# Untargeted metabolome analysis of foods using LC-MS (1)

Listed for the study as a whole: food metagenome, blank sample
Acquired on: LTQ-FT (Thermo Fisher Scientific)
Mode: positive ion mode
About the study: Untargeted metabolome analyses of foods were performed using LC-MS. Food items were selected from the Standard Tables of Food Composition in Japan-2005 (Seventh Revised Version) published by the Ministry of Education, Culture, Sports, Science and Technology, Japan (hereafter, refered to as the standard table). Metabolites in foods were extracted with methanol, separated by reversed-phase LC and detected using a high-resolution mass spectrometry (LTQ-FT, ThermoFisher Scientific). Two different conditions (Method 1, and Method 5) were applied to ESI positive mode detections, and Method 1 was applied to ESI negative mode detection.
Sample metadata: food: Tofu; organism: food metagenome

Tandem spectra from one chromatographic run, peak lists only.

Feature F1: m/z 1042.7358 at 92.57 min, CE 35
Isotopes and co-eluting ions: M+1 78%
1024.640 999
817.468 928
880.591 648
589.695 580
719.683 558
491.359 379
913.697 339
733.625 311
699.484 173
612.527 93

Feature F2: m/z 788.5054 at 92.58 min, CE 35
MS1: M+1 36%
770.388 999
752.389 901
632.426 426
734.399 252
614.397 225
629.285 202
654.519 192
672.364 168
769.504 134
751.657 109
611.333 102
491.507 85
631.809 82
531.561 57
647.403 52
603.540 49
646.764 48
593.470 41
600.591 41

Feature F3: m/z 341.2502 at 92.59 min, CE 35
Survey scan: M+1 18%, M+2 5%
323.262 999
305.312 58
211.122 50
173.072 47
295.267 44

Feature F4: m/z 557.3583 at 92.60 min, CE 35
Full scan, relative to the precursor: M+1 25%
539.266 999
277.090 595
540.419 461
511.391 450
392.196 237
295.213 213
232.133 178
512.370 176
521.371 142
278.144 101
296.214 89
494.233 84
231.174 79
166.043 79
365.420 79
186.009 73
493.292 65
263.275 44

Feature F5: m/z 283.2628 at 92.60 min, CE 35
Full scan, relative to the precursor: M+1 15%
265.244 999
247.270 537
225.046 141
135.111 98
163.212 97
149.002 65
151.086 52
136.890 41

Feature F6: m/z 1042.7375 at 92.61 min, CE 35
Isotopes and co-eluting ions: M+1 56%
1024.566 999
956.656 578
1025.268 515
731.851 490
715.340 378
611.111 375
569.535 345
732.477 329
615.475 325
716.804 305
1023.675 289
788.523 228
777.286 227
711.558 218
749.876 217
498.869 214
645.383 207
919.051 177
550.646 159
714.341 146
713.325 126
736.486 113
888.538 68

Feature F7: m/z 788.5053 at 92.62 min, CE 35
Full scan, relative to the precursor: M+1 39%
771.482 999
752.685 470
753.512 375
655.452 294
654.390 264
612.509 254
541.632 193
630.558 180
632.537 145
615.644 123
648.410 116
491.454 102
633.410 90
631.192 67
617.189 66
647.541 62
375.021 62
728.689 57
701.596 55
441.130 52
393.169 52
646.634 46
517.652 42

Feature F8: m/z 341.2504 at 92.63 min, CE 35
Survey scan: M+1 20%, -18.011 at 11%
323.215 999
173.035 89
305.013 53
249.253 49
247.217 48

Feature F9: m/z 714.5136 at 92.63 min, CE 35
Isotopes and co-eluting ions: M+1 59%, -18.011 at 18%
381.918 999
661.421 855
695.759 849
542.385 688
561.524 608
223.080 570
696.838 522
629.224 517
668.438 510
390.887 488
400.469 476
241.206 476
622.779 444
415.183 438
565.979 405
657.159 396
563.569 389
615.375 379
554.094 376
605.216 360
508.597 343
422.478 332
647.457 322
678.483 318
698.626 260
559.029 257
519.873 225
249.237 202

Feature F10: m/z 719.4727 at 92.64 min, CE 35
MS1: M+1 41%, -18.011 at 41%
701.481 999
619.512 909
409.354 614
605.687 535
691.957 407
353.293 360
691.348 358
591.608 343
561.528 305
333.181 302
405.334 283
618.819 258
590.448 253
589.524 250
389.473 220
577.835 198
604.241 196
642.419 191
587.550 190
423.482 188
700.400 182
564.694 163
563.341 152
659.338 143
592.598 114
548.531 113
646.599 113
586.540 106

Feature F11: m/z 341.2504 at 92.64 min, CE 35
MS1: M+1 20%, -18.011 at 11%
325.238 999
307.266 53

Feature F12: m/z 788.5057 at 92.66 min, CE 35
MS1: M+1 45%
771.265 999
753.501 696
655.413 249
612.530 234
735.431 171
673.372 129
615.637 98
630.503 88
648.451 77
633.278 75
752.267 54
604.786 45

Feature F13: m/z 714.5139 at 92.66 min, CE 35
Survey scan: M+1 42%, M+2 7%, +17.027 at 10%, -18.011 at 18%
696.508 999
678.252 831
561.489 762
543.277 546
643.275 419
615.435 401
315.297 324
661.315 285
695.492 285
547.605 268
591.221 239
679.477 201
611.590 196
517.661 195
665.348 171
229.041 168
519.270 164
475.285 163
463.699 159
698.371 155
540.468 154
583.574 145
442.311 134
440.532 134
479.098 128
503.437 128
497.303 128
529.892 125

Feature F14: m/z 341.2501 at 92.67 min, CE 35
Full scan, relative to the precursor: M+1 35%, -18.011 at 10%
325.220 999
248.037 63

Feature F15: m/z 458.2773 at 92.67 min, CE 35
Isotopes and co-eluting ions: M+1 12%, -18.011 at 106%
440.315 999
441.311 294
423.313 271
412.068 234
409.341 219
353.024 167
422.369 144
431.337 144
438.982 126
416.106 123
427.287 118
399.102 113
301.330 90
175.057 90
181.097 88
342.288 82
363.045 81
411.239 76
395.267 70
325.940 70
367.414 66
269.325 66
135.906 63
404.954 62
382.437 59
392.865 57
176.828 56
360.386 54

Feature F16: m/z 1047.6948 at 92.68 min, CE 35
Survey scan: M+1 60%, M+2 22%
717.526 999
735.635 969
703.703 801
719.660 375
718.495 296
961.735 186
702.432 177
1029.979 161
947.910 148
721.747 115
933.732 106
649.715 102
589.545 92
407.662 71
1001.356 69
603.619 68
922.010 40

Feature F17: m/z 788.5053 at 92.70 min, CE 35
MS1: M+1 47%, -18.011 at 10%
771.311 999
753.421 794
752.433 389
770.484 347
655.542 310
633.177 151
671.599 139
632.344 135
772.061 114
734.842 109
612.405 105
654.680 98
735.791 86
547.209 78
604.660 77
630.450 74
728.564 71
629.449 61
615.522 60
491.270 45
594.227 41
494.862 40

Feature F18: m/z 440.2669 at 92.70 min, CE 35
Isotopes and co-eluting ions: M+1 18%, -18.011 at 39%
422.319 999
267.116 338
387.028 301
420.759 290
423.212 255
391.262 171
277.067 162
405.221 151
149.002 143
372.922 142
341.166 141
327.362 125
245.051 116
394.426 99
403.061 97
186.998 83
398.259 83
281.198 81
416.862 80
192.969 77
361.329 76
353.104 72
365.831 72
403.852 71
207.153 66
261.274 62
173.951 61
268.267 56

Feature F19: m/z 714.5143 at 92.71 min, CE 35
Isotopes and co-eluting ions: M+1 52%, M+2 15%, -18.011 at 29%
696.610 999
629.099 756
678.216 717
661.407 684
595.402 562
629.812 515
626.840 448
417.062 432
643.437 385
375.193 347
607.242 344
361.227 342
665.419 338
611.584 337
544.638 328
695.619 325
687.564 314
562.835 304
265.099 277
646.687 269
389.815 226
517.350 224
539.061 205
549.381 191
668.899 159
456.438 158
682.367 150
668.040 147

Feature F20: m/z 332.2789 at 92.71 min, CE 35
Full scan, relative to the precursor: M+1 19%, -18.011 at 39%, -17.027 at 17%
315.031 999
314.124 514
291.108 371
279.294 297
301.066 295
297.029 224
283.127 201
320.823 167
148.909 141
263.294 138
209.169 120
269.047 108
247.081 103
238.948 91
135.125 62
140.838 47
255.102 47
142.950 45
245.047 43

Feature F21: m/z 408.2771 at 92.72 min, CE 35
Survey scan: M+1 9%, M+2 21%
390.285 999
391.424 335
286.716 194
355.265 178
132.966 170
382.467 163
362.356 114
367.310 102
285.887 65
253.191 63
223.141 61
182.988 61
243.052 57
282.297 56
167.031 55
376.795 54
251.246 54
361.368 47
399.375 45
359.039 41
315.215 40

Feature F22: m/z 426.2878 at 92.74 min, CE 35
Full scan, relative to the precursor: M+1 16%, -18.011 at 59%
408.276 999
391.299 318
395.102 233
377.119 196
366.764 187
336.220 147
284.247 139
342.180 133
245.310 132
369.159 112
380.774 103
205.149 99
209.236 93
356.988 89
392.149 87
156.877 83
175.014 74
252.319 73
227.277 66
423.245 61
203.201 60
340.997 59
340.024 52
148.077 49
286.142 46

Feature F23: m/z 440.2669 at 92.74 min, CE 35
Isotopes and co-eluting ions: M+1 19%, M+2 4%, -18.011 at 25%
422.313 999
423.251 411
295.058 300
386.824 271
380.236 213
404.427 189
353.101 173
369.261 167
390.113 163
235.070 155
276.101 154
199.231 140
405.053 134
239.023 131
163.056 122
335.261 114
294.337 106
211.185 82
245.247 77
326.136 73
255.057 73
374.742 67
156.993 65
259.251 65
403.388 63
267.307 62
321.966 55
161.093 55

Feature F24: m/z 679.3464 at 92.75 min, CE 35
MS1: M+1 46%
255.078 999
661.080 61
661.691 43
618.445 41

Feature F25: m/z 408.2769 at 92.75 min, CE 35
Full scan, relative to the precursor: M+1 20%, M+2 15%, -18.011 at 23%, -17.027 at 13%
390.416 999
286.832 667
372.948 632
391.246 502
337.353 384
358.741 333
377.094 320
264.863 292
341.226 281
168.964 269
331.331 258
351.122 197
323.172 195
343.051 187
380.418 184
252.117 163
285.123 147
215.026 140
399.769 136
305.347 102
191.171 99
183.019 99
393.284 98
220.938 95
309.347 87
357.165 86
170.212 83
147.012 74

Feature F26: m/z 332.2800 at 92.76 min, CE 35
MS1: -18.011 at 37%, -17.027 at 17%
314.260 999
283.186 875
279.131 542
315.202 521
301.037 394
238.153 326
186.911 250
296.953 223
247.185 219
273.046 121
223.128 117
304.285 116
312.819 99
182.944 95
153.024 74
112.965 55
203.109 54
220.193 50
234.919 45

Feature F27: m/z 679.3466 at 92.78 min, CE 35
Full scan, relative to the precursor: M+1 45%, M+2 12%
255.052 999
661.333 75

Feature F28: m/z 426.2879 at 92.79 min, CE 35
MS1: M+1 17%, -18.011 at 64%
408.302 999
357.026 213
407.663 176
281.218 173
391.395 147
385.393 143
366.376 137
147.862 125
277.289 119
380.057 114
332.117 110
398.045 99
354.410 98
381.368 95
353.318 87
409.215 86
133.024 83
314.202 75
336.341 72
174.910 70
256.284 70
202.951 67
347.408 67
310.363 60
227.221 58
288.213 49
377.375 49
321.907 48

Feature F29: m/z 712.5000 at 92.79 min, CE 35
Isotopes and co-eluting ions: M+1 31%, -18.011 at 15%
694.672 999
559.636 774
463.416 695
645.388 559
659.372 550
505.307 480
461.478 451
366.990 418
682.321 416
439.940 380
529.527 380
583.421 378
527.404 368
571.322 355
627.530 344
368.313 339
413.138 320
510.315 289
676.998 287
255.293 273
648.124 272
485.551 261
623.540 241
597.103 232
666.481 228
403.406 222
668.606 218
489.356 209

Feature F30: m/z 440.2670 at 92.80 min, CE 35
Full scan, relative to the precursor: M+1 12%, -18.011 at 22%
422.335 999
421.452 326
405.116 288
295.114 150
281.136 125
277.307 116
388.924 93
379.183 85
403.919 78
423.226 77
391.268 71
386.308 70
362.082 65
231.167 61
392.283 59
318.140 58
334.357 55
339.409 55
346.213 53
409.412 50
382.965 45
269.065 44
181.182 43
350.963 42
203.037 41
196.877 41

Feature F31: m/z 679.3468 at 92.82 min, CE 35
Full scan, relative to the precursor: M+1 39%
255.157 999

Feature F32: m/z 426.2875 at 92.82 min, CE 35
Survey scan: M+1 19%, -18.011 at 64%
408.267 999
390.328 302
357.268 203
281.245 201
382.235 181
263.107 143
339.240 134
354.281 131
410.492 130
409.174 128
160.876 125
369.794 116
312.948 114
319.159 113
179.864 111
377.834 107
265.078 99
390.951 95
336.161 93
295.157 90
304.091 78
381.087 77
407.442 72
269.875 68
207.988 67
385.143 65
266.057 65
341.369 54

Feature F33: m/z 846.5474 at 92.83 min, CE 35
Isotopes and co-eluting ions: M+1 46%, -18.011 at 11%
830.534 999
831.444 650
690.505 482
812.489 385
730.432 366
748.806 220
829.313 177
794.588 164
727.404 160
747.409 149
373.216 145
417.110 98
646.456 82
537.231 78
672.515 77
706.571 69
647.759 68
411.090 51
712.197 51
681.408 49
648.428 45
593.368 43

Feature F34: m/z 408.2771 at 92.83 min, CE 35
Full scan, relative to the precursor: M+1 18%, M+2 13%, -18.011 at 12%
390.313 999
319.735 233
341.408 228
358.792 217
203.152 174
343.184 172
391.191 163
286.914 160
372.842 131
167.174 128
215.230 117
367.160 102
248.290 92
181.145 87
260.229 81
233.158 70
285.212 67
384.111 64
323.047 60
127.087 52
304.355 46
376.931 46
354.727 40

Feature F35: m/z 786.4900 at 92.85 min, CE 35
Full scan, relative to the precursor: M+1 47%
668.406 999
768.323 803
750.441 296
627.536 251
725.388 184
645.473 150
628.502 104
545.524 69
609.610 61
707.590 49
654.412 48
351.402 45

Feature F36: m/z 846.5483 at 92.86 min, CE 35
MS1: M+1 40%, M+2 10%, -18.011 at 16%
746.465 999
646.391 505
828.483 350
706.596 156
810.365 152
728.510 143
606.269 118
768.186 79
705.757 64
786.382 43

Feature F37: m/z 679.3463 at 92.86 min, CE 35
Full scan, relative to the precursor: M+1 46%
255.172 999
256.127 557
616.434 110
606.130 45
435.961 44

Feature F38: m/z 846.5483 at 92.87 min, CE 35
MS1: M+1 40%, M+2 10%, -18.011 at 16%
830.565 999
812.577 467
690.573 433
730.542 271
831.433 220
707.868 197
747.452 148
748.359 104
647.424 67
249.220 61
794.493 61
652.464 59
727.393 50
829.497 42

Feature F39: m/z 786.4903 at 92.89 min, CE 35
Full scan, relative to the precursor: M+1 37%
668.523 999
768.337 744
627.566 350
750.462 255
645.409 120
545.383 73
725.313 51
351.271 47
628.518 45

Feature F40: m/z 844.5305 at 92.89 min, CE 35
746.472 999
828.557 563
646.534 486
728.471 254
810.212 172
706.732 80
606.428 74
688.492 74
792.656 62
706.079 59
670.612 47
710.354 45

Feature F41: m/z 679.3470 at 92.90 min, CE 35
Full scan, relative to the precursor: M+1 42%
255.023 999
256.181 302
662.488 60
661.594 52
477.245 44

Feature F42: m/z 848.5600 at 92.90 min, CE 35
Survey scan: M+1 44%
830.577 999
690.402 643
831.362 576
812.501 503
730.545 287
794.369 245
648.147 161
756.755 141
321.182 138
712.472 129
747.776 105
573.441 104
647.434 97
574.561 91
747.028 86
372.933 85
249.049 85
708.148 80
646.564 72
789.459 65
829.136 64
744.349 60
593.562 56
637.582 56
502.763 52
442.908 49
748.550 49
787.554 48

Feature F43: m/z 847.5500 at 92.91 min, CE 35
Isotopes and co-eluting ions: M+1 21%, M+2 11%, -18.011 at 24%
747.422 999
746.548 665
647.509 627
828.786 450
646.487 444
829.690 279
729.463 236
606.474 220
811.569 152
688.450 142
607.212 121
787.036 118
659.519 115
810.484 90
743.479 81
707.704 79
751.742 71
809.514 68
701.677 64
675.779 56
830.527 51
591.562 46
817.414 45
693.385 43
551.188 42
518.693 41
629.951 41

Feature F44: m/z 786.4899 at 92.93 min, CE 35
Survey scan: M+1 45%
668.444 999
768.445 736
750.554 307
627.384 206
645.550 113
725.362 97
628.576 92
505.332 74
545.645 55

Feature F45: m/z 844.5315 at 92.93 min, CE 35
746.449 999
646.325 760
828.392 462
728.476 247
606.393 210
688.360 134
810.552 102
706.552 77
710.362 76
766.371 54
536.696 52
782.721 46
811.243 43

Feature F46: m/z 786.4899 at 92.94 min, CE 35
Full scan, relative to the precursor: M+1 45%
770.399 999
752.426 410
669.477 240
629.540 233
654.462 213
632.287 204
769.475 185
670.452 134
734.458 130
647.023 124
611.376 97
628.703 90
726.333 84
668.499 77
771.359 73
727.476 68
672.307 58
491.345 50
603.651 50

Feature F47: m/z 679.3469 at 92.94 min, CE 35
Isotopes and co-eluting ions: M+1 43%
255.082 999
256.141 307
662.721 47
227.056 44

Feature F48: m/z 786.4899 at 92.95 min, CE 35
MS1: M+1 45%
669.445 999
769.468 871
751.606 369
668.355 191
628.345 184
726.405 141
546.590 120
768.694 102
750.316 76
701.545 58
646.458 55
223.878 54
425.807 46

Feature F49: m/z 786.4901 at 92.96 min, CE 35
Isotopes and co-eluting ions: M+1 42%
770.468 999
752.412 657
632.214 294
654.403 290
670.366 250
769.761 206
603.536 193
672.411 161
629.523 152
611.472 150
734.298 120
669.459 111
647.570 102
614.298 102
491.253 66
726.569 61
628.742 50
531.476 48
734.917 48
668.626 47
656.604 46
593.466 45
352.289 42
744.108 42

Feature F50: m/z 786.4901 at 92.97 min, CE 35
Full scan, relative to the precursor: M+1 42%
669.487 999
769.499 861
668.453 471
751.533 399
768.615 356
628.657 267
726.453 89
629.426 80
646.206 73
627.457 58
526.243 50
655.464 46
514.574 43
371.153 41
533.270 41

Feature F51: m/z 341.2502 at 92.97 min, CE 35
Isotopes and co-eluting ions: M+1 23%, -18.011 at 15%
323.288 999
305.307 453
211.240 192
137.088 146
277.080 141
200.810 125
244.998 78
142.974 54
